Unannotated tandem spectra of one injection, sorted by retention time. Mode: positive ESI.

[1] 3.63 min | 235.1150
91.9559/32;108.0597/37;148.0192/54;151.0518/32;160.9649/34;161.0445/86;166.0295/31;179.0580/100;180.0764/30;209.0403/31

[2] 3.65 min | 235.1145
120.0158/41;122.0352/42;131.0724/40;140.9997/45;148.0147/39;150.0287/44;161.0423/68;161.9159/51;178.9191/38;179.0578/100

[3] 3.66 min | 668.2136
266.9834/72;275.0866/89;296.0628/100;316.9483/80;322.8756/89;333.3487/77;361.0812/73;419.0915/72;446.8402/72;633.3326/80

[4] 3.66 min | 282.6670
107.0471/20;136.0210/22;149.0550/100;150.0259/27;151.0325/20;162.0342/14;163.0312/69;191.0631/71;192.0654/17;192.1029/22

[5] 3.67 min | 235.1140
59.9552/32;109.0074/65;118.0096/40;120.0168/37;136.0156/39;143.1349/29;145.0247/36;161.0454/100;166.0270/34;179.0592/84

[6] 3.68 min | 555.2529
198.9102/8;217.0615/7;227.1492/6;257.1024/26;258.1004/11;266.7463/6;289.1273/100;290.1307/21;291.1318/8;307.1411/7

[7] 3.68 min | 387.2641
193.0542/28;193.1225/18;202.1098/18;205.1321/100;206.1350/19;254.1328/16;273.0505/20;317.2286/18;327.2179/18;385.2044/20

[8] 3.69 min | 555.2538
88.0532/15;143.8335/12;174.1250/11;217.1377/11;256.0120/10;257.0987/66;289.1259/100;290.1277/14;311.0659/12;336.0837/11

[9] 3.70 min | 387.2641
115.0723/18;117.0515/17;178.1201/51;192.0701/27;205.1287/100;206.1242/20;206.1585/21;215.2501/19;223.1324/22;254.1361/20

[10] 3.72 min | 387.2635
133.0786/26;136.0652/26;143.0849/31;186.1015/29;190.1111/26;205.1312/100;225.1229/33;227.1192/29;231.1471/32;254.1392/61

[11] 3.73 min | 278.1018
91.0745/60;157.0299/53;167.9096/52;176.0846/48;187.1152/52;196.1074/48;199.1208/48;216.9491/100;230.1136/57;233.1063/59

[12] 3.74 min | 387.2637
91.0555/16;101.0615/12;149.0187/11;178.1121/15;202.1033/12;205.1311/100;207.1384/12;235.1681/14;254.0475/14;317.1965/12

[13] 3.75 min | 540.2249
91.0574/34;95.0120/28;100.0077/26;143.0753/26;150.0799/30;174.1272/100;175.1297/57;217.9890/26;377.8758/30;529.2697/26

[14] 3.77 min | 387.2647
62.9508/4;71.0358/3;149.0308/4;178.0869/4;178.1196/34;179.1175/5;196.1334/8;205.1300/100;206.1316/14;216.1299/4

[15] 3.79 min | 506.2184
91.0529/23;174.1268/100;175.1328/24;210.0897/15;227.0893/16;268.0872/17;269.0995/18;301.0948/21;315.0969/82;316.1004/32

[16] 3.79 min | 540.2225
91.0529/13;172.0850/6;174.1267/100;175.1313/14;192.1353/11;217.0574/12;247.0713/34;331.0888/7;349.1002/18;350.1057/10

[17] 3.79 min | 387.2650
98.0961/49;123.1166/37;176.0713/40;178.1172/88;205.0909/43;205.1294/100;206.1384/40;223.1442/46;251.0773/38;312.1758/40

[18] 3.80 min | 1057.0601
136.0755/29;137.0795/37;575.3672/26;706.0290/22;752.9482/22;764.8850/25;868.4269/32;943.9785/100;944.9868/43;945.9957/23

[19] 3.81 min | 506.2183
91.0537/22;174.1274/100;175.1302/13;192.1382/25;268.0963/19;269.0996/26;298.0938/17;301.0919/21;315.0952/65;316.0977/20

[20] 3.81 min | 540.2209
174.1255/100;175.1297/26;193.1444/15;197.9791/14;247.0701/32;264.1226/13;290.0628/18;297.9684/15;310.8372/14;348.9733/13

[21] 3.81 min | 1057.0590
136.0699/44;587.0799/36;711.7466/40;716.9013/42;720.0650/39;741.7445/46;789.7947/54;857.6968/45;943.9704/79;944.0071/100

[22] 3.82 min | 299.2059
91.1029/65;107.0977/64;159.0867/63;184.1150/94;198.1253/62;199.1374/91;223.1232/100;228.1400/67;235.1343/63;299.2097/86

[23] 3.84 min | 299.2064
150.9052/38;154.0239/31;171.0981/47;172.1215/31;185.1203/77;212.1443/100;217.0467/33;228.1642/32;255.1853/40;267.9991/31

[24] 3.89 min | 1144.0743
152.0052/21;223.0946/100;224.0965/36;224.1237/20;259.0529/23;775.1422/20;785.7569/23;855.7407/20;943.9770/39;1007.1823/18

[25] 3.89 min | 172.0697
91.0568/100;115.0468/48;116.9287/42;116.9654/30;134.9519/44;136.0176/51

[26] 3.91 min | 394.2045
130.0238/46;133.0259/50;150.0869/52;160.0376/100;191.0262/48;202.0809/49;247.0601/49;279.1425/47;367.2729/47;394.2082/83

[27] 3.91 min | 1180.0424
259.0573/100;260.0598/18;445.2603/17;495.2899/18;635.7603/27;712.6561/16;829.0010/18;833.1437/18;943.9736/27;945.0028/17

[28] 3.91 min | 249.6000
105.0643/35;115.0511/36;119.1497/36;137.0270/36;146.8233/46;163.0319/100;191.0721/40;191.1308/47;192.0647/48;213.8654/40

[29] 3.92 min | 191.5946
81.8733/49;106.0479/44;133.0649/48;135.0075/53;136.0228/100;150.0260/44;163.0401/43;173.0788/43;173.1076/44;179.0872/45

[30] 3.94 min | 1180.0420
259.0564/100;259.1267/14;260.0666/16;260.1337/17;690.8502/14;757.3305/15;844.6448/15;943.9177/18;943.9846/21;944.9784/16

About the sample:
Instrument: maXis
Sample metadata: extract: methanol; dose: 10 µM; run type: standard
Dataset: NIH Pharmacologically Active Library
